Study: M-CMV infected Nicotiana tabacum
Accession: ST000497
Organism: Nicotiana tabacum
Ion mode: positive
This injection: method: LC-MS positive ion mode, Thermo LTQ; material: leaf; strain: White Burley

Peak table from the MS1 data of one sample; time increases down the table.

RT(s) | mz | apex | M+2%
38 | 824.7 | 1.4e4 | -
38 | 920.6 | 1.4e4 | -
38 | 80.2 | 1.2e4 | -
38 | 981.4 | 1.2e4 | -
38 | 730.8 | 1.2e4 | -
38 | 904.7 | 1.1e4 | -
38 | 630.6 | 6.0e4 | -
38 | 259.0 | 5.5e4 | -
38 | 342.9 | 5.4e4 | -
38 | 594.7 | 4.9e4 | -
38 | 632.5 | 4.4e4 | -
38 | 610.8 | 4.4e4 | -
38 | 716.5 | 4.1e4 | -
38 | 710.0 | 4.0e4 | -
38 | 780.5 | 3.9e4 | -
38 | 381.0 | 3.8e4 | -
38 | 295.0 | 3.8e4 | -
38 | 678.7 | 3.8e4 | -
38 | 548.7 | 3.6e4 | -
38 | 798.5 | 3.1e4 | -
38 | 213.1 | 2.9e4 | -
38 | 846.5 | 2.9e4 | -
38 | 596.2 | 2.8e4 | -
38 | 923.8 | 2.7e4 | -
38 | 297.0 | 2.7e4 | -
38 | 754.7 | 2.6e4 | -
38 | 612.7 | 2.5e4 | -
38 | 464.8 | 2.4e4 | -
38 | 863.4 | 2.3e4 | -
38 | 884.4 | 2.3e4 | -
38 | 848.7 | 2.2e4 | -
38 | 344.9 | 2.2e4 | -
38 | 921.5 | 2.1e4 | -
38 | 718.7 | 2.1e4 | -
38 | 634.6 | 2.1e4 | -
38 | 662.6 | 2.0e4 | -
38 | 836.7 | 1.9e4 | -
38 | 429.0 | 1.8e4 | -
38 | 968.3 | 1.8e4 | -
38 | 932.6 | 1.7e4 | -
38 | 779.0 | 1.6e4 | -
38 | 748.7 | 1.6e4 | -
38 | 997.4 | 1.6e4 | -
38 | 907.0 | 1.4e4 | -
38 | 687.4 | 1.4e4 | -
38 | 261.1 | 1.4e4 | -
38 | 698.0 | 1.4e4 | -
38 | 746.4 | 1.3e4 | -
38 | 704.5 | 1.2e4 | -
38 | 678.0 | 1.2e4 | -
38 | 774.5 | 1.0e4 | -
39 | 196.9 | 3.6e4 | -
39 | 280.9 | 3.5e4 | -
39 | 364.8 | 3.3e4 | -
39 | 670.0 | 2.8e4 | -
39 | 450.8 | 2.7e4 | -
39 | 762.1 | 2.7e4 | -
39 | 784.6 | 2.6e4 | -
39 | 108.9 | 2.6e4 | -
39 | 448.9 | 2.5e4 | -
39 | 325.4 | 2.5e4 | -
39 | 998.1 | 2.3e4 | -
39 | 428.4 | 2.3e4 | -
39 | 700.8 | 2.3e4 | -
39 | 586.9 | 2.1e4 | -
39 | 211.1 | 2.0e4 | -
39 | 950.6 | 1.9e4 | -
39 | 699.9 | 1.8e4 | -
39 | 768.3 | 1.7e4 | -
39 | 862.0 | 1.7e4 | -
39 | 834.1 | 1.6e4 | -
39 | 789.7 | 1.6e4 | -
39 | 749.7 | 1.6e4 | -
39 | 685.9 | 1.6e4 | -
39 | 532.2 | 1.6e4 | -
39 | 935.7 | 1.6e4 | -
39 | 620.0 | 1.6e4 | -
39 | 978.5 | 1.5e4 | -
39 | 870.6 | 1.5e4 | -
39 | 871.6 | 1.5e4 | -
39 | 653.6 | 1.4e4 | -
39 | 987.5 | 1.4e4 | -
39 | 500.8 | 1.3e4 | -
39 | 960.6 | 1.1e4 | -
39 | 112.8 | 6.0e4 | -
39 | 210.1 | 6.0e4 | -
39 | 223.2 | 5.1e4 | -
39 | 144.0 | 4.5e4 | -
39 | 675.0 | 3.0e4 | -
39 | 156.1 | 2.5e4 | -
39 | 221.1 | 2.3e4 | -
39 | 114.0 | 2.3e4 | -
39 | 394.1 | 2.2e4 | -
39 | 705.3 | 1.8e4 | -
39 | 887.4 | 1.8e4 | -
39 | 761.3 | 1.8e4 | -
39 | 721.5 | 1.7e4 | -
39 | 552.9 | 1.7e4 | -
39 | 928.6 | 1.7e4 | -
39 | 735.3 | 1.6e4 | -
